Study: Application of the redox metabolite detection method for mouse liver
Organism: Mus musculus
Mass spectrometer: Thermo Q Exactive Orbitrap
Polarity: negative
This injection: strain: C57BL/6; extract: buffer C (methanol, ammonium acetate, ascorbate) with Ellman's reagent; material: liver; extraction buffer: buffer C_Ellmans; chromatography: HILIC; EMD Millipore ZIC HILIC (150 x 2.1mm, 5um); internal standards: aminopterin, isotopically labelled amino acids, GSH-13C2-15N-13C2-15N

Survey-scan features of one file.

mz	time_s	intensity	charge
139.963	210	2.0e5	-
302.967	210	1.2e5	-
431.932	210	9.2e4	-
693.129	210	7.2e4	-
308.960	210	6.0e4	-
335.135	211	4.4e4	-
170.958	212	3.0e5	-
152.983	212	1.8e5	-
418.942	212	9.7e4	-
286.971	212	9.7e4	-
662.126	212	7.9e4	-
257.933	213	8.6e4	-
120.009	213	1.9e5	-
257.869	213	1.8e5	-
372.957	213	1.7e5	-
280.236	213	1.2e5	-
394.754	213	1.2e5	-
278.983	213	9.9e4	-
257.959	215	5.1e5	-
494.891	215	3.3e5	-
343.968	215	1.9e5	-
395.058	215	1.7e5	-
689.154	216	7.8e4	-
153.988	216	4.8e5	-
394.879	217	1.5e5	-
76.970	218	3.2e5	-
234.985	218	2.6e5	-
531.944	219	2.9e5	-
257.938	219	4.6e5	-
261.990	219	4.2e5	-
395.995	220	3.0e5	-
257.874	221	3.9e5	-
233.986	228	5.0e5	-
395.174	228	4.3e5	-
310.977	228	4.4e5	-
258.483	242	1.9e5	-
275.012	247	4.9e5	-
279.233	248	4.1e5	-
394.908	250	4.4e5	-
661.122	250	3.6e5	-
322.988	250	2.9e5	-
395.030	250	2.9e5	-
531.943	251	3.0e5	-
233.986	251	2.2e5	-
310.977	251	2.0e5	-
394.761	253	1.9e5	-
234.985	253	1.7e5	-
167.005	254	2.9e5	-
689.155	254	1.3e5	-
353.975	254	1.1e5	-
494.890	256	2.6e5	-
214.995	256	1.8e5	-
284.268	256	1.5e5	-
254.221	256	1.5e5	-
293.177	256	1.4e5	-
267.233	256	1.3e5	-
662.126	256	1.0e5	-
459.327	256	8.3e4	-
506.948	257	2.6e5	-
262.983	257	1.3e5	-
249.150	257	1.2e5	-
395.038	257	1.0e5	-
532.946	257	8.1e4	-
88.106	257	7.2e4	-
395.940	258	7.7e4	-
693.129	258	4.7e4	-
185.155	259	1.5e5	-
418.943	259	9.2e4	-
262.977	259	7.9e4	-
335.017	259	6.6e4	-
241.217	260	3.7e5	-
584.977	260	2.8e5	1
218.103	260	5.0e5	-
286.919	260	1.6e5	-
151.040	260	1.4e5	-
135.945	260	1.1e5	-
297.047	260	1.1e5	-
126.968	260	7.0e4	-
117.019	262	2.3e5	-
834.905	262	1.7e5	-
135.030	262	1.4e5	-
372.957	262	1.3e5	-
143.071	262	8.7e4	-
242.221	262	6.8e4	-
266.151	262	6.5e4	-
818.560	263	1.5e5	-
198.976	263	1.4e5	-
394.923	263	1.2e5	-
735.176	263	1.1e5	-
312.172	263	9.0e4	-
307.004	263	7.8e4	-
162.958	263	7.6e4	-
282.252	265	3.0e5	-
707.145	265	1.3e5	-
213.186	265	1.2e5	-
118.041	265	8.8e4	-
257.951	265	7.6e4	-
84.009	265	7.4e4	-
202.987	265	6.0e4	-
378.971	265	5.6e4	-
